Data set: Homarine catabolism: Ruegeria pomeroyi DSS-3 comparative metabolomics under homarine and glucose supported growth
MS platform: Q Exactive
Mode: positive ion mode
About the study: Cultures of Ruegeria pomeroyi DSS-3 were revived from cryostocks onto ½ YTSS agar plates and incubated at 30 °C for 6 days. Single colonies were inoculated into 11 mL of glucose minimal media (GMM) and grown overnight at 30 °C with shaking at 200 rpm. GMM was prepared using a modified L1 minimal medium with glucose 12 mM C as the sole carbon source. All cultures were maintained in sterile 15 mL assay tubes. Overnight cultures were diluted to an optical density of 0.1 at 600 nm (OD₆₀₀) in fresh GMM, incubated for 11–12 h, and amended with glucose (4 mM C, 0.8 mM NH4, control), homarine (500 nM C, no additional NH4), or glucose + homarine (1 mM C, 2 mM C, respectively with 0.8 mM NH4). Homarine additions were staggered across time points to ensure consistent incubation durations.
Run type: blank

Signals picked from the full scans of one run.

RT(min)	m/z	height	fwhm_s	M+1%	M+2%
1.44	297.1483	6.4e4	9	-	-
1.44	273.1848	6.2e4	5	-	-
1.46	410.2020	1.6e5	14	-	-
1.46	366.2848	1.5e5	26	-	-
1.46	301.1798	1.4e5	22	-	-
1.46	339.1343	1.3e5	16	-	-
1.46	287.1638	9.0e4	20	-	-
1.46	305.1745	7.8e4	14	-	-
1.46	129.0660	7.8e4	82	-	-
1.46	376.2478	7.3e4	18	-	-
1.46	105.0743	6.8e4	4	-	-
1.46	288.2895	6.4e4	22	-	-
1.46	161.0961	6.3e4	6	-	-
1.46	255.1954	6.2e4	11	-	-
1.46	354.2276	5.8e4	7	-	-
1.46	113.0712	4.7e4	12	-	-
1.47	532.2601	1.1e5	11	-	-
1.47	512.2703	1.1e5	20	-	-
1.47	428.2857	9.8e4	15	-	-
1.47	226.8876	8.7e4	8	-	-
1.47	255.1590	8.3e4	9	-	-
1.47	239.1641	7.9e4	11	-	-
1.47	258.2062	7.5e4	11	-	-
1.47	496.2936	7.1e4	12	-	-
1.47	294.2273	6.8e4	17	-	-
1.47	360.2380	6.8e4	16	-	-
1.47	275.1639	6.4e4	9	-	-
1.47	516.3736	6.1e4	10	-	-
1.47	304.1902	5.9e4	15	-	-
1.47	424.2171	5.7e4	10	-	-
1.49	332.2218	1.3e5	15	-	-
1.49	315.1590	8.3e4	22	-	-
1.49	327.1591	7.3e4	11	-	-
1.49	351.2378	6.3e4	6	-	-
1.49	171.1380	6.2e4	23	-	-
1.50	265.1039	1.6e5	17	-	-
1.50	348.2159	1.1e5	18	-	-
1.50	378.2125	9.4e4	15	-	-
1.50	209.1536	8.4e4	20	-	-
1.50	376.2132	8.3e4	16	-	-
1.50	334.2009	8.1e4	11	-	-
1.50	291.1953	7.8e4	9	-	-
1.50	370.2436	7.7e4	14	-	-
1.50	352.2475	7.2e4	21	-	-
1.50	362.1806	6.7e4	10	-	-
1.50	273.1484	6.6e4	11	-	-
1.50	471.2633	5.6e4	11	-	-
1.50	518.3538	5.2e4	11	-	-
1.50	279.1955	5.2e4	7	-	-
1.52	310.2306	1.1e5	16	-	-
1.52	93.0408	1.0e5	249	-	-
1.52	352.2113	9.5e4	18	-	-
1.52	275.1276	9.4e4	16	-	-
1.52	316.1902	8.8e4	17	-	-
1.52	277.1797	8.1e4	12	-	-
1.52	112.0509	8.0e4	18	-	-
1.52	247.1651	7.8e4	19	-	-
1.52	282.0842	7.2e4	10	-	-
1.52	555.3122	6.9e4	8	-	-
1.52	249.1850	6.6e4	5	-	-
1.52	293.1953	6.0e4	8	-	-
1.52	310.2014	5.6e4	10	-	-
1.52	284.2219	5.6e4	18	-	-
1.52	268.1544	5.3e4	9	-	-
1.52	378.2631	5.1e4	4	-	-
1.52	376.1969	5.1e4	6	-	-
1.52	286.2373	4.9e4	6	-	-
1.53	458.3329	1.2e5	20	-	-
1.53	287.2004	1.2e5	21	-	-
1.53	283.0767	7.8e4	19	-	-
1.53	181.1223	7.8e4	14	-	-
1.53	319.1389	7.2e4	5	-	-
1.53	340.2116	6.3e4	15	-	-
1.53	369.2673	5.8e4	10	-	-
1.53	121.1014	5.8e4	20	-	-
1.53	442.2284	5.6e4	16	-	-
1.53	62.9825	5.6e4	15	-	-
1.53	251.1642	5.6e4	15	-	-
1.53	270.2062	3.9e4	7	-	-
1.55	310.2218	1.6e5	15	-	-
1.55	285.1483	1.2e5	14	-	-
1.55	354.2123	1.2e5	15	-	-
1.55	195.1380	1.1e5	19	-	-
1.55	190.0499	9.5e4	15	-	-
1.55	386.3017	8.7e4	18	-	-
1.55	259.1694	8.4e4	12	-	-
1.55	452.2126	8.1e4	9	-	-
1.55	474.3274	8.1e4	11	-	-
1.55	458.2954	7.4e4	10	-	-
1.55	318.2171	7.2e4	21	-	-
1.55	442.3009	7.2e4	11	-	-
1.55	293.1381	6.3e4	4	-	-
1.55	274.2011	6.0e4	10	-	-
1.55	488.3062	5.8e4	14	-	-
1.55	235.1691	5.1e4	15	-	-
1.55	223.1692	4.6e4	4	-	-
1.56	284.1857	1.2e5	18	-	-
1.56	414.3058	1.1e5	12	-	-
1.56	291.1438	8.1e4	15	-	-
1.56	231.1590	8.0e4	15	-	-
